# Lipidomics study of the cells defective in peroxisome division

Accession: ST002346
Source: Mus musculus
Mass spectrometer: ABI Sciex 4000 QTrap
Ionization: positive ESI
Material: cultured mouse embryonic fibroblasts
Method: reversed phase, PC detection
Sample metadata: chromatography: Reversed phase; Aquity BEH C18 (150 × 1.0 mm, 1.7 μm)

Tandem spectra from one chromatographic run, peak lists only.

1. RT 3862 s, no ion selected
732.7 23
748.2 15
763.0 15
771.5 15
784.3 15
798.2 23
815.3 38
815.7 69
816.0 100
816.3 62
816.8 38
817.0 23
817.3 38
818.6 31

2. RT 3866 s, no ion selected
453.6 18
528.6 18
815.1 36
815.6 64
815.8 82
816.1 100
816.4 55
816.7 55
816.9 64
817.3 27
843.3 27
844.6 27
845.0 27
896.9 27

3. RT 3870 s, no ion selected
604.5 21
604.8 14
605.5 21
658.9 14
735.7 21
742.6 14
761.8 14
777.7 14
788.8 14
815.3 29
815.6 79
816.0 100
816.6 29
816.9 21

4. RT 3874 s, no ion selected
438.6 20
572.9 20
592.6 30
593.7 20
604.2 20
604.4 20
815.6 60
815.9 100
816.3 40
816.6 40
816.8 40
817.1 40
832.0 40
871.4 30

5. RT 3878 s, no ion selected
592.9 50
604.5 50
604.8 33
605.3 33
760.9 50
815.2 83
815.4 67
815.6 100
815.8 83
816.1 67
816.3 50
816.6 67
858.9 67
881.5 50

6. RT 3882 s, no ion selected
604.4 38
604.8 50
646.7 25
761.4 38
801.6 25
815.0 25
815.4 50
815.7 100
816.0 75
816.6 62
817.1 38
829.1 38
843.4 38
884.8 38

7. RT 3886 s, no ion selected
592.8 57
604.8 29
761.1 43
783.5 29
788.5 43
815.3 43
815.6 57
815.8 100
816.2 43
816.5 57
816.7 43
817.1 57
884.8 43
1005.4 43

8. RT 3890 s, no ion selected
446.6 25
604.2 25
604.8 62
605.2 25
758.2 25
813.8 25
815.2 38
815.7 100
816.1 88
816.5 50
816.8 38
817.2 25
829.0 25
842.9 38

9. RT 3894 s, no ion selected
458.4 40
492.8 40
605.0 80
614.0 40
628.9 60
634.8 40
726.8 40
815.7 60
815.9 100
816.1 60
816.8 60
828.9 60
858.7 60
896.5 60

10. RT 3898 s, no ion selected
604.2 40
604.4 40
604.7 60
608.9 40
732.5 40
739.4 40
802.0 40
807.4 40
815.1 40
815.7 100
815.9 40
816.2 40
816.4 40
828.8 40

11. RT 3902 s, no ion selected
574.6 50
585.3 50
592.6 50
604.6 50
604.9 50
760.8 50
815.6 100
815.9 100
816.8 100
817.1 100
832.7 75
859.2 75
884.7 75
886.0 75

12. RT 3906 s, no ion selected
604.0 60
604.6 40
604.8 60
605.2 40
606.9 40
760.7 40
788.4 40
790.0 40
815.6 100
815.9 40
816.5 40
817.2 40
820.4 60
858.7 80

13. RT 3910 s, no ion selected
523.3 67
572.7 67
604.5 67
605.1 67
605.8 67
732.4 67
809.2 67
815.5 100
815.8 67
816.1 100
816.3 67
830.8 100
832.9 100
854.9 100

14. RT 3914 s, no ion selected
604.3 100
605.0 67
605.2 67
667.0 67
732.1 67
760.4 67
762.0 67
774.6 67
786.1 67
810.6 67
815.1 67
818.5 100
854.8 100
858.5 100

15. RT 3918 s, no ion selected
474.7 40
604.5 40
604.6 100
686.2 40
761.1 40
815.9 40
816.3 60
816.6 40
817.0 40
817.3 40
827.8 40
831.0 40
859.2 60
859.4 60

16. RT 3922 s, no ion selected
401.9 40
604.2 40
604.6 100
618.7 40
760.7 40
802.5 40
815.6 40
816.0 100
816.5 60
818.0 40
845.9 40
856.6 40
857.7 40
858.7 40

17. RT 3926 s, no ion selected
604.5 100
604.8 40
734.2 40
761.3 40
771.4 40
776.8 40
801.5 40
815.6 60
816.7 40
830.8 80
833.3 40
845.2 40
851.0 40
856.7 40

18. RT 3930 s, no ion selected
564.9 33
592.4 50
604.4 100
604.6 33
604.8 33
747.9 50
748.9 50
786.8 33
815.3 50
816.1 50
816.5 50
817.7 33
828.9 33
860.1 50

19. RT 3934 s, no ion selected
592.5 38
595.7 25
611.2 25
732.9 25
746.5 25
748.2 25
785.3 25
787.9 25
805.2 25
816.1 38
829.9 38
830.9 50
831.1 100
1058.6 38

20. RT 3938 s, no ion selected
592.6 50
592.8 50
604.5 100
605.5 50
734.3 50
761.5 50
815.7 50
817.2 75
828.7 75
830.5 75
830.9 100
831.6 75
832.1 75
857.0 100

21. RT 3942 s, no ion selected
591.8 29
592.6 29
604.4 71
604.6 43
604.8 29
735.8 29
759.8 29
760.3 43
789.2 29
829.0 71
830.3 57
830.8 100
831.5 71
832.4 71

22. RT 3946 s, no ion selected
592.1 29
592.8 29
604.5 29
604.8 29
620.9 43
816.2 71
816.8 43
830.4 57
830.6 100
830.8 57
831.0 86
832.2 43
856.8 43
859.1 43

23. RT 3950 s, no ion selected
408.7 33
604.5 50
604.7 67
639.5 33
748.4 33
786.9 33
791.6 33
815.6 33
830.2 50
830.5 50
830.7 100
831.3 83
859.7 50
1078.0 50

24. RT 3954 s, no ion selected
592.8 40
604.3 40
648.7 40
760.8 60
785.3 40
816.0 80
830.4 100
830.8 100
831.0 100
831.4 80
832.0 80
832.2 80
856.4 60
857.2 60

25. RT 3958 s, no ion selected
592.9 29
604.4 29
604.9 29
760.1 29
762.4 29
788.2 29
830.2 29
830.4 100
830.6 57
830.8 100
831.0 71
831.3 57
831.5 43
831.8 86

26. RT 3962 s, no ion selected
481.3 29
592.4 29
592.6 29
592.9 29
761.2 29
815.5 29
830.1 43
830.6 100
830.9 71
831.1 71
831.5 71
831.9 57
835.4 43
857.0 43

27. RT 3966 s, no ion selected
605.0 30
605.8 40
815.8 30
816.0 30
830.2 50
830.5 50
830.8 70
830.9 100
831.3 30
831.7 30
831.9 50
832.1 40
844.9 40
856.7 50

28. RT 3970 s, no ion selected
564.9 22
592.6 33
593.0 44
815.4 33
830.0 44
830.7 100
830.9 89
831.4 67
832.0 67
832.2 33
832.4 44
856.6 56
858.0 44
858.5 33

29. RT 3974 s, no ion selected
804.7 43
815.9 29
817.8 29
818.3 29
830.5 86
831.0 100
831.5 86
832.0 100
832.6 29
857.1 29
858.2 29
859.1 29
873.8 29
883.1 29

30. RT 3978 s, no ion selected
455.1 18
604.9 18
784.7 18
805.1 27
830.3 36
830.6 55
830.8 100
831.1 45
831.5 27
831.7 27
831.9 45
832.3 36
856.8 27
858.3 27

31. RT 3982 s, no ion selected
521.4 25
593.1 25
604.3 25
604.9 38
620.9 25
732.5 25
758.2 25
818.0 38
830.5 75
830.8 100
831.1 88
831.4 38
831.6 38
832.0 75

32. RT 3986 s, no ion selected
492.3 33
604.7 67
605.0 50
621.1 50
805.0 50
817.8 67
829.7 50
830.6 83
830.8 83
831.0 100
831.2 67
831.8 67
832.0 100
871.8 50

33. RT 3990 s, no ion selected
402.1 29
564.7 29
592.1 29
604.6 29
714.3 29
804.8 43
818.1 43
830.5 86
830.7 43
830.9 100
831.2 86
831.7 43
831.9 43
856.9 43

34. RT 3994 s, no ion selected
433.8 25
604.3 50
604.8 50
830.2 62
830.5 62
830.8 100
831.0 88
831.5 50
831.8 38
832.0 50
832.2 38
857.1 50
924.1 38
997.0 38

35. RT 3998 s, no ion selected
604.9 25
733.5 25
804.4 25
804.6 25
805.6 75
817.7 38
818.2 38
830.4 38
830.6 62
830.8 100
831.0 100
831.7 62
832.0 38
832.3 50

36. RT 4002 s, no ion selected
680.3 29
734.0 29
804.4 57
804.6 57
804.9 86
805.4 71
816.1 43
817.4 43
817.7 43
829.9 43
830.6 100
831.0 100
831.3 43
832.2 71

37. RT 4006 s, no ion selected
592.7 50
593.1 33
594.4 33
604.3 50
804.7 100
805.0 67
805.9 67
817.9 50
830.1 50
830.6 67
830.9 83
831.2 100
831.6 83
832.0 67

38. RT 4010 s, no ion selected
487.0 33
804.4 44
804.6 33
804.9 67
805.1 33
805.3 78
806.1 44
830.6 100
830.8 67
831.0 56
831.2 56
831.9 33
832.3 33
833.2 33

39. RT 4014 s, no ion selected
604.7 43
737.0 29
804.9 100
805.4 43
805.9 71
806.1 57
806.7 43
817.9 43
830.5 57
831.0 43
831.3 43
831.5 43
832.1 71
844.4 43

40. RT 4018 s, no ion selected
604.6 29
737.3 29
746.4 29
804.8 57
805.0 86
805.4 71
805.7 43
806.0 29
806.2 29
815.5 43
830.3 71
830.9 100
831.2 57
832.2 71

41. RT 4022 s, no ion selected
539.6 25
550.7 25
592.3 25
592.8 25
605.5 38
647.4 25
804.1 38
804.7 38
805.0 50
805.4 38
806.0 38
830.6 38
831.2 100
832.0 38

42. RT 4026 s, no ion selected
604.8 38
804.5 50
804.8 38
805.0 38
805.1 75
805.9 38
806.2 38
806.8 38
817.2 38
830.3 88
830.6 88
830.9 100
831.2 50
832.1 50

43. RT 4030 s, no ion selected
593.5 29
604.4 86
604.9 29
609.2 29
654.0 29
734.8 29
805.0 57
805.2 43
830.3 43
830.8 43
831.2 43
831.8 100
832.3 43
833.0 43

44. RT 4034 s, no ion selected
604.7 40
605.0 40
760.1 40
760.7 40
804.6 80
805.1 80
805.7 40
805.9 60
806.2 40
830.6 80
830.8 100
831.0 80
831.6 60
832.1 80

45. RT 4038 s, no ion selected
592.4 60
604.2 80
605.6 60
804.4 60
804.6 60
804.7 100
805.0 60
805.2 100
805.5 80
830.2 80
830.5 60
830.8 60
831.1 60
857.5 60

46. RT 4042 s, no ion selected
572.8 67
593.0 67
604.4 100
604.6 100
604.8 67
746.8 67
805.0 100
806.0 67
816.2 67
829.0 67
830.4 100
830.7 67
831.0 67
831.2 100

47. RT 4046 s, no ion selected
413.6 40
592.2 40
592.4 60
604.5 40
604.7 80
605.1 40
746.8 40
804.9 80
805.6 40
805.9 40
830.6 60
830.8 60
831.1 100
899.7 60

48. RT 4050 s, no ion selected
556.4 50
593.1 50
604.3 50
604.7 75
761.9 50
800.8 50
804.6 50
804.8 100
805.1 75
805.3 50
807.0 50
807.4 50
830.1 50
831.8 75

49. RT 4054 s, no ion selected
496.9 67
592.7 67
604.1 67
604.5 67
759.2 67
759.7 67
791.7 67
800.9 67
829.1 67
830.4 67
831.3 100
831.8 100
851.7 100
899.5 100

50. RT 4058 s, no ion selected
604.1 50
604.5 75
604.8 50
635.3 75
646.0 50
690.1 50
732.9 50
804.9 50
805.8 75
806.0 75
806.6 50
816.9 50
831.0 100
874.2 100

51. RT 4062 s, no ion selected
604.5 50
604.8 75
789.2 50
801.2 50
805.9 50
806.6 50
816.8 50
830.5 50
831.0 75
831.5 50
831.7 50
832.0 50
898.5 75
900.0 100

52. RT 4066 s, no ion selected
480.8 75
592.3 50
592.8 50
600.5 50
604.6 50
720.7 50
803.8 50
804.8 50
805.2 50
805.5 50
831.2 100
851.3 50
852.3 50
872.8 75

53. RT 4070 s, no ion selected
438.8 50
551.0 50
604.3 50
604.6 50
804.9 75
805.2 50
806.9 50
815.8 75
816.9 50
830.9 75
872.5 75
872.7 75
873.8 100
899.0 100

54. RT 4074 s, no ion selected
480.6 33
496.8 33
565.2 33
592.2 33
604.5 100
604.8 50
605.4 33
653.2 33
782.7 33
788.0 33
830.4 83
873.3 50
899.0 67
1166.9 50

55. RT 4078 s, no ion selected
440.7 40
444.1 40
592.1 40
592.6 60
604.3 40
704.7 40
804.6 60
815.8 60
872.8 60
873.1 100
898.4 60
898.7 100
899.1 100
899.6 60

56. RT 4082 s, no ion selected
406.5 25
604.6 75
804.8 25
816.3 25
831.2 25
872.1 25
872.7 50
873.0 38
873.5 25
873.8 25
898.4 25
898.7 38
899.1 100
899.4 38

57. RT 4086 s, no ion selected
592.7 44
604.8 33
830.9 33
831.8 33
872.8 100
873.1 44
873.9 44
874.4 44
898.1 33
898.7 33
899.1 89
899.3 56
900.0 33
900.9 33

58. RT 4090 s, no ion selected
604.6 43
816.1 43
830.9 57
872.4 43
872.6 43
872.9 86
873.4 57
874.0 57
874.3 43
899.1 86
899.4 71
899.7 100
900.0 43
900.9 43

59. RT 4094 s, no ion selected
428.3 40
478.5 40
592.6 40
604.5 80
830.1 80
872.4 80
872.7 80
873.2 100
873.5 60
874.1 100
898.5 60
898.8 60
899.8 60
900.3 80

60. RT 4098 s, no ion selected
604.8 33
830.6 33
831.0 44
846.4 33
872.4 56
872.8 100
873.2 100
874.2 44
875.4 33
898.5 33
898.8 44
898.9 56
899.2 33
899.9 44
